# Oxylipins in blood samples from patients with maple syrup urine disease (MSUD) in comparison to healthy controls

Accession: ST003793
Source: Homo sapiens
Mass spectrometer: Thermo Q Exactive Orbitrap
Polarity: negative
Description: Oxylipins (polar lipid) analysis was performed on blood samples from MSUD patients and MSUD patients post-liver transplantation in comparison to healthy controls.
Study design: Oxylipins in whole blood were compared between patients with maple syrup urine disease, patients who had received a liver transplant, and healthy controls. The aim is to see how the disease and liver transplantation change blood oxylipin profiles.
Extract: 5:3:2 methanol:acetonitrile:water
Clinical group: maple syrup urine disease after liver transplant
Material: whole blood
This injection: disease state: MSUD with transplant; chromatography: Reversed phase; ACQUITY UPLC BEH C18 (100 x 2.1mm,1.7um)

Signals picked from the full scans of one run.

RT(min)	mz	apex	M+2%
0.42	248.079	6.1e4	-
0.42	151.039	6.1e4	-
0.42	427.026	6.1e4	-
0.42	347.004	5.9e4	-
0.42	193.072	3.6e5	-
0.42	146.035	3.3e5	-
0.42	191.057	3.3e5	-
0.42	202.073	3.1e5	-
0.42	232.084	1.6e5	-
0.42	208.072	1.5e5	-
0.42	204.088	1.5e5	-
0.42	188.057	1.4e5	-
0.42	209.068	1.3e5	-
0.42	156.056	1.3e5	-
0.42	220.084	1.2e5	-
0.42	231.088	1.2e5	-
0.42	230.068	9.3e4	-
0.42	123.066	8.8e4	-
0.42	185.056	8.6e4	-
0.42	159.030	7.8e4	-
0.42	164.057	7.3e4	-
0.42	124.058	7.3e4	-
0.42	211.072	7.3e4	-
0.42	118.013	7.1e4	-
0.42	362.920	6.7e4	-
0.42	118.050	6.3e4	-
0.42	192.088	6.1e4	-
0.42	262.095	5.7e4	-
0.43	384.901	7.1e4	-
0.44	156.915	5.9e4	-
0.44	236.878	5.4e4	-
0.45	267.110	6.2e4	-
0.45	216.918	6.0e4	-
0.45	278.126	4.7e4	-
0.46	243.125	6.6e4	-
0.47	159.077	6.4e4	-
0.47	144.922	6.2e4	-
0.47	122.060	6.0e4	-
0.47	200.880	5.5e4	-
0.47	191.019	4.9e4	-
0.48	248.115	7.8e4	-
0.48	211.108	6.4e4	-
0.48	128.009	6.1e4	-
0.48	117.029	5.8e4	-
0.48	264.937	4.9e4	-
0.49	277.131	7.2e4	-
0.49	261.136	7.0e4	-
0.49	262.131	6.3e4	-
0.49	226.119	5.6e4	-
0.49	184.108	5.6e4	-
0.49	265.131	7.2e4	-
0.50	222.088	3.1e5	-
0.50	248.104	6.2e4	-
0.50	222.932	5.9e4	-
0.50	247.084	5.7e4	-
0.50	210.124	6.9e4	-
0.51	154.905	1.2e5	-
0.51	226.927	7.8e4	-
0.51	232.922	4.1e5	-
0.51	142.982	1.7e5	-
0.51	294.954	1.5e5	-
0.51	354.909	9.1e4	-
0.52	203.004	3.6e5	-
0.52	306.910	3.0e5	-
0.52	400.902	1.7e5	-
0.52	208.960	1.5e5	-
0.52	208.952	1.3e5	-
0.52	346.903	1.2e5	-
0.52	312.934	8.3e4	-
0.53	376.910	1.7e5	-
0.53	201.984	1.3e5	-
0.53	188.988	1.1e5	-
0.53	394.895	9.6e4	-
0.53	309.904	8.9e4	-
0.53	222.968	8.8e4	-
0.53	334.924	8.3e4	-
0.53	280.913	3.7e5	-
0.53	210.940	3.4e5	-
0.53	392.897	2.1e5	-
0.53	278.925	1.8e5	-
0.53	384.961	1.4e5	-
0.53	378.908	1.2e5	-
0.53	540.914	1.2e5	-
0.53	236.932	1.1e5	-
0.53	216.969	1.1e5	-
0.53	456.925	1.1e5	-
0.53	324.939	1.1e5	-
0.53	393.897	9.4e4	-
0.53	364.901	8.7e4	-
0.53	312.952	7.0e4	-
0.54	307.907	4.2e5	-
0.54	501.921	3.8e5	-
0.54	358.945	3.6e5	-
0.54	322.942	3.3e5	-
0.54	408.874	2.7e5	-
0.54	217.020	2.6e5	-
0.54	454.927	2.6e5	-
0.54	284.995	1.7e5	-
0.54	421.888	1.7e5	-
0.54	422.887	1.6e5	-
0.54	584.885	1.3e5	-
0.54	252.901	1.1e5	-
0.54	400.938	9.3e4	-
0.54	254.899	9.1e4	-
0.54	616.899	9.1e4	-
0.54	236.140	7.0e4	-
0.54	472.925	4.2e5	-
0.54	502.918	4.1e5	-
0.54	206.955	3.0e5	-
0.54	426.932	2.9e5	41
0.54	270.980	2.8e5	-
0.54	474.923	2.7e5	-
0.54	171.014	2.3e5	-
0.54	286.922	1.8e5	-
0.54	336.914	1.8e5	-
0.54	316.985	1.7e5	-
0.54	322.933	1.5e5	-
0.54	630.878	1.5e5	-
0.54	210.949	1.3e5	-
0.54	522.854	1.3e5	-
0.54	275.906	1.2e5	-
0.54	446.943	1.1e5	-
0.54	362.881	1.1e5	-
0.55	118.965	3.6e5	-
0.55	320.936	3.2e5	-
0.55	166.932	2.8e5	-
0.55	473.926	2.5e5	-
0.55	232.998	2.2e5	-
0.55	260.942	2.1e5	-
0.55	417.928	2.0e5	-
0.55	548.853	2.0e5	-
0.55	220.971	1.8e5	-
0.55	390.934	1.8e5	-
0.55	359.946	1.8e5	-
0.55	602.883	1.7e5	-
0.55	139.983	1.7e5	-
0.55	303.947	1.7e5	-
0.55	437.865	1.5e5	-
0.55	346.979	1.5e5	-
0.55	266.925	1.5e5	-
0.55	614.900	1.4e5	-
0.55	256.964	1.3e5	-
0.55	401.951	1.2e5	-
0.55	426.919	1.2e5	-
0.55	200.005	1.1e5	-
0.55	294.902	1.1e5	-
0.55	287.970	1.0e5	-
0.55	269.960	1.0e5	-
0.55	436.867	9.8e4	-
0.55	438.863	9.5e4	-
0.55	183.113	9.1e4	-
0.55	229.020	8.7e4	-
0.55	197.005	8.6e4	-
0.55	243.980	8.4e4	-
0.55	165.085	8.3e4	-
0.55	276.954	3.7e5	-
0.55	488.903	3.5e5	54
0.55	155.978	2.5e5	-
0.55	292.930	2.3e5	-
0.55	434.872	2.2e5	-
0.55	618.861	2.1e5	-
0.55	308.906	2.1e5	-
0.55	504.880	1.9e5	-
0.55	360.942	1.8e5	-
0.55	406.910	1.8e5	-
0.55	392.888	1.7e5	-
0.55	286.958	1.3e5	-
0.55	646.856	1.3e5	-
0.55	334.952	1.2e5	-
0.55	310.871	1.1e5	-
0.55	173.030	9.5e4	-
0.55	189.007	8.7e4	-
0.56	178.948	3.3e5	-
0.56	234.935	1.7e5	-
0.56	332.963	1.7e5	-
0.56	331.001	1.2e5	-
0.56	217.962	1.1e5	-
0.57	222.037	3.1e5	-
0.57	472.902	2.7e5	-
0.57	471.906	2.5e5	-
0.57	102.987	1.5e5	-
0.58	372.900	3.5e5	-
0.58	327.066	1.8e5	-
0.58	213.085	4.2e5	-
0.58	244.938	4.0e5	-
0.58	524.847	4.0e5	-
0.58	222.049	2.9e5	-
0.58	164.947	1.8e5	-
0.59	384.861	3.8e5	-
0.59	416.883	3.5e5	-
0.59	368.886	3.5e5	-
0.59	130.956	2.9e5	-
0.59	370.884	1.8e5	-
0.59	120.954	4.1e5	-
0.59	354.841	4.0e5	-
0.59	232.910	3.0e5	-
0.59	300.899	2.8e5	-
0.59	170.943	2.7e5	-
0.59	218.934	2.6e5	-
0.59	256.903	2.3e5	-
